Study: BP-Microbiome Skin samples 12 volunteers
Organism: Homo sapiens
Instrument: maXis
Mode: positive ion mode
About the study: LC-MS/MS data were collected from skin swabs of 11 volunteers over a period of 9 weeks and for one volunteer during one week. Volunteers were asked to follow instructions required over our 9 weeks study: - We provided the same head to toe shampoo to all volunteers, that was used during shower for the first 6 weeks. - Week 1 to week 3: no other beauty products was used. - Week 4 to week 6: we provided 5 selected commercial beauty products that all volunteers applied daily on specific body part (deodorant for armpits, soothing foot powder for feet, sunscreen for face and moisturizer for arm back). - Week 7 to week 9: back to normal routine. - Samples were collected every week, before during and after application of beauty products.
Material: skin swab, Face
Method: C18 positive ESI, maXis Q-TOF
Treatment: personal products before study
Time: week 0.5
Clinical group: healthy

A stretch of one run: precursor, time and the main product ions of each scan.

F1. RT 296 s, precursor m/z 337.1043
strong (>30%): 90.9765 123.0868 134.0483 140.0711 146.1181 149.0573 151.0981 165.0847 178.0976 224.9134 248.1016 259.1021 259.1981 273.1891 286.0361 301.2313 335.2106
medium (5-30%): 225.0356 225.2295 234.9295 280.0396 287.0760 319.8629

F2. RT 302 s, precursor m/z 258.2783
strong (>30%): 119.0966 155.1073 158.1626 163.1134 225.1547 241.1832 255.7846 258.2793
medium (5-30%): 115.0699 153.1773 204.8861

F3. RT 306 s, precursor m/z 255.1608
strong (>30%): 226.1551 227.1253
medium (5-30%): 99.0414 133.0924 173.0950 181.1186 191.1116 201.1614 211.1624 213.8371 226.9331 237.1467 237.1799 238.1518 239.1498 240.1285 240.1532

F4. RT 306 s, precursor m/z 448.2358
strong (>30%): 297.1313
medium (5-30%): 111.0790 133.0647 134.0689 143.1083 147.0681 147.1122 151.0735 157.1243 204.1868 209.1566 238.2163 243.1353 257.9543 261.1121 273.1757 279.1053 280.1225 281.1749 293.1161 297.1700 298.1311 302.9309 320.1115 327.1423 337.0999 337.1962 385.2089 401.2763 410.9107 411.3058 414.2946 427.7591 429.2239 431.1661 431.2074

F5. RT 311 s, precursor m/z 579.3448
strong (>30%): 123.0471 127.0729 212.0212 213.1168 214.1192 219.1194 249.1420 258.8907 259.0475 259.1595 271.1390 304.1951 309.1734 311.0919 351.2515 361.1979 374.9965 389.2969 412.9038 424.8941 453.3002 497.1317 505.2761 527.3134 528.3822 537.1876 543.2914 547.3348 559.3074 560.2511 562.2055 563.3232 565.0231 577.3312 577.3806 579.3400

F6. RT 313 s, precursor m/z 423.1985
strong (>30%): 423.1995
medium (5-30%): 90.9707 114.0954 129.0505 171.1312 233.0714 239.1316 247.1349 268.9439 288.9280 302.1082 345.1127 357.0955 363.9463 364.1587 373.2165 373.2626 384.9555 385.2637 399.0933 403.1544 405.1926 405.2447 413.1222 421.2633

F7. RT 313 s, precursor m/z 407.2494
strong (>30%): 82.9494 96.0921 121.0381 252.1352 262.8562 325.2396 407.2509
medium (5-30%): 122.0391 122.8552 125.0308 155.0951 155.1396 171.0116 190.1181 197.1526 215.1795 270.1483 299.2677 309.0233 337.1270 338.1937 347.1802 350.2056 352.2099 355.0098 357.2345 370.1543 373.2472 387.2172 389.2465 389.4227 389.7680 390.2384 391.1625 405.2246

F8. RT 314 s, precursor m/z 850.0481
strong (>30%): 108.0576 175.0727 225.0236 227.9195 230.9215 245.1419 247.0036 288.9178 299.9420 315.1797 355.1858 356.1531 359.9512 361.2169 381.2473 391.2175 432.2526 432.9596 453.2242 453.2877 518.7528 557.3565 561.3388 563.9511 601.9995 646.3591 647.3501 655.2289 665.3278 676.9720 687.1530 705.0009 808.0069 808.1386 839.1395 850.0406

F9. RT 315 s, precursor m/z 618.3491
strong (>30%): 119.0836 183.1334 189.1142 227.1319 229.1425 261.1056 289.1914 301.1516 319.2370 395.1868 397.2196 414.2164 415.0839 431.2693 453.2240 471.2078 493.2829 497.7568 539.2768 551.2951 562.3846 565.2877 581.3773 583.3076 584.3123
medium (5-30%): 102.0573 160.1187 243.1445 327.9697 335.2350 399.2320 412.0801 430.8813 519.3278 585.3565 601.4091

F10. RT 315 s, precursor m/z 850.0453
strong (>30%): 97.0630 140.0639 155.1445 201.1022 217.1200 219.0635 245.1418 246.9191 254.9713 299.9315 317.9313 320.9300 350.2462 355.1819 421.2671 441.2133 459.1300 469.9615 541.3285 562.9410 675.9927 788.7365 808.0003 846.4106 850.0540
medium (5-30%): 236.9599 280.9182 303.0727 383.2293 466.3312 528.0988 560.3216 661.4053 792.2354 808.1043 814.5254

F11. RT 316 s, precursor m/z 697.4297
strong (>30%): 150.0173 167.1111 169.0828 175.1779 186.0747 195.1089 212.1515 217.1405 275.2000 305.1042 337.1085 337.2363 365.9626 379.2507 417.2455 469.1947 475.8148 487.0244 499.1504 506.3535 510.3336 527.2495 538.2617 547.1580 591.8143 625.4402 628.6958 638.9657 644.4699 653.4131 660.3935 677.4165 678.4310 694.3995 695.3734 695.4127

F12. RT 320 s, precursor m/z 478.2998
strong (>30%): 122.0435 146.0917 171.1016 189.1122 227.9225 228.1431 254.1595 273.1718 338.2339 338.3020 351.2070 359.1721 364.1321 423.2118 425.2468 443.2580 461.2626 463.2758
medium (5-30%): 125.0975 215.1853 227.1309 245.1398 246.1328 255.1651 291.1776 291.8889 305.2259 321.2971 329.2132 338.8960 361.2359 391.1703 445.2524 452.8477 459.2922 475.2646

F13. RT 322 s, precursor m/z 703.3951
strong (>30%): 393.3066
medium (5-30%): 99.0394 100.8599 169.1191 240.1009 268.2657 269.2668 290.2473 291.2541 293.1401 331.2000 359.3002 371.3178 372.3375 390.2940 394.3126 409.2885 410.2785 443.2496 446.8689 457.2112 480.7801 510.3205 513.2797 527.2452 529.2328 557.1924 574.3660 599.3880 629.1649 635.4935 653.4238 668.4234 685.4137 688.4304 701.4286

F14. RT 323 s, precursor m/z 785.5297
strong (>30%): 268.2633 371.3264
medium (5-30%): 99.0473 207.1432 212.8210 215.0890 224.9371 226.8583 245.8240 268.3010 269.2662 270.2691 283.1585 335.3002 336.3134 358.2458 360.0541 372.3387 373.3339 379.2974 393.3116 395.2700 427.2865 438.1890 439.1952 527.3415 590.1280 636.3105 661.4772 782.4200 783.4530
weak (<5%): 123.0756 289.0935 417.0914 472.2668 722.8797

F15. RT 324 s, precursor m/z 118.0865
strong (>30%): 118.0858
medium (5-30%): 108.7033

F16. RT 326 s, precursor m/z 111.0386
strong (>30%): 87.0027 88.0274 97.0258 100.0390
medium (5-30%): 108.9853

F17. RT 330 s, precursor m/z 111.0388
strong (>30%): 88.0238 90.9612 97.0315 99.0127 100.0331 102.0373 105.0024 108.0204 111.0371

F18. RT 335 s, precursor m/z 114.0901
strong (>30%): 92.6125 114.0915
medium (5-30%): 76.8675 93.1298
weak (<5%): 92.6565

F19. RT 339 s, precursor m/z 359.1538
strong (>30%): 95.0872 157.0994 163.0721 177.0960 183.1711 185.1296 241.1493 251.1197 306.2094 321.2400 339.2545 341.2200
medium (5-30%): 184.1787 202.1523 207.1031 208.1315 209.1882 227.0649 249.1860 277.2519 286.0056 289.1611 305.1112 307.1912 327.2538 342.1423 342.2416 345.2159 357.1479

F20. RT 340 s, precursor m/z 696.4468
strong (>30%): 183.1735 340.2149
medium (5-30%): 111.0810 153.0936 171.0973 173.1002 177.1647 188.1196 204.0930 214.9869 231.2054 235.1395 245.1449 255.1840 266.8450 267.1471 277.1790 282.2759 287.1599 298.2160 311.2181 323.1931 325.1999 340.2535 341.2166 349.2276 367.1492 367.1805 402.7710 422.2755 432.7443 453.3467 503.1334 645.4615 677.4165 683.3085

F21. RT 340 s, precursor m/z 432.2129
strong (>30%): 359.1256 415.1859
medium (5-30%): 121.0396 175.0150 193.0236 222.8666 239.0453 247.0097 251.1763 275.0853 275.1176 275.1505 285.1892 292.2692 298.2778 303.0692 305.0173 313.1183 328.0669 333.2470 334.9439 359.7485 360.1370 365.2061 367.1530 367.1892 378.1636 379.1474 381.6820 384.9045 390.8752 397.1527 412.1335 416.1951 417.8914 430.3367

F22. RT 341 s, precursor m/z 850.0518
strong (>30%): 228.9099 236.9721 253.1651 436.6943 675.9858 807.9947 808.1069 809.0002
medium (5-30%): 89.0582 221.1398 241.9587 265.1429 312.0709 331.1853 346.9762 359.1304 367.1615 379.2448 391.9608 395.2224 411.1968 411.9348 416.3282 417.3064 485.2711 489.0930 521.2685 539.3342 543.9574 547.2836 573.2560 581.9753 584.9669 689.4056 711.3169 807.8726

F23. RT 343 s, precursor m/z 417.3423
strong (>30%): 85.0354 141.0892 146.0555 160.9625 233.0439 249.9397 261.1024 289.2253 306.0355 310.1354 319.2264 320.2787 335.1477 339.2655 355.1707 360.8580 372.8822 372.9398 374.0501 376.9161 381.2394 384.2419 399.1566 415.2897 417.3405

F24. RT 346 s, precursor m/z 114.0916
strong (>30%): 114.0917
medium (5-30%): 91.5423

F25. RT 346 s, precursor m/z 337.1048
strong (>30%): 179.1069 182.1903 223.1278 301.1688 319.2583 337.1093
medium (5-30%): 105.0757 134.0688 153.1625 168.0684 282.2558 296.8204 300.2621 301.2240 317.8674 318.2078 333.8751 335.2133
weak (<5%): 210.7956

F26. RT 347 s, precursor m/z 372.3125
strong (>30%): 135.1160 144.0993 255.2301 268.2646 372.3148
medium (5-30%): 127.1492 157.1218 179.1097 215.1386 226.2120 231.2086 242.1197 243.0827 247.2036 254.0739 269.2700 275.2617 276.2580 278.2194 296.1839 301.2173 307.2610 313.2310 314.2311 319.1094 331.2072 335.7632 339.2400 345.1606 352.2957 355.2008 355.2570 356.2131 357.1780

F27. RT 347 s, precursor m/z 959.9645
strong (>30%): 140.0828 168.0376 215.1299 273.1199 274.1459 291.2100 297.2489 299.1507 397.2328 452.2049 496.0510 497.1807 505.3121 518.0332 523.1450 531.2973 554.2212 567.0476 629.0452 655.4020 656.4049 659.0663 663.3807 691.3231 704.1830 715.2144 733.0600 749.1002 803.4324 813.2498 817.7574 912.3844 939.5753 959.9788
medium (5-30%): 400.1941 572.6378

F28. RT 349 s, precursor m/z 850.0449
strong (>30%): 369.9592 807.9998 850.0560
medium (5-30%): 173.1265 175.9893 185.0918 233.9280 244.9272 247.1161 277.2156 315.2327 327.3222 333.2109 337.1051 375.2123 379.2355 384.1797 415.2422 427.3483 433.1665 459.2155 461.3138 481.2074 483.1018 523.9683 551.3188 616.0795 619.7165 640.0520 675.9728 722.1959 744.2168 760.4272 767.0529 803.4775 846.4459

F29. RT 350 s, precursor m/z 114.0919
strong (>30%): 114.0923
medium (5-30%): 109.4590

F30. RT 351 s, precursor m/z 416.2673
strong (>30%): 319.2836 320.2849
medium (5-30%): 133.0625 139.0752 140.0686 151.1019 154.9366 223.0863 278.0037 288.9245 318.2752 336.3162 337.3020 363.2523 366.8645 370.2764 381.1657 384.2185 399.0096 399.2440 401.2524 414.2824
weak (<5%): 319.9977
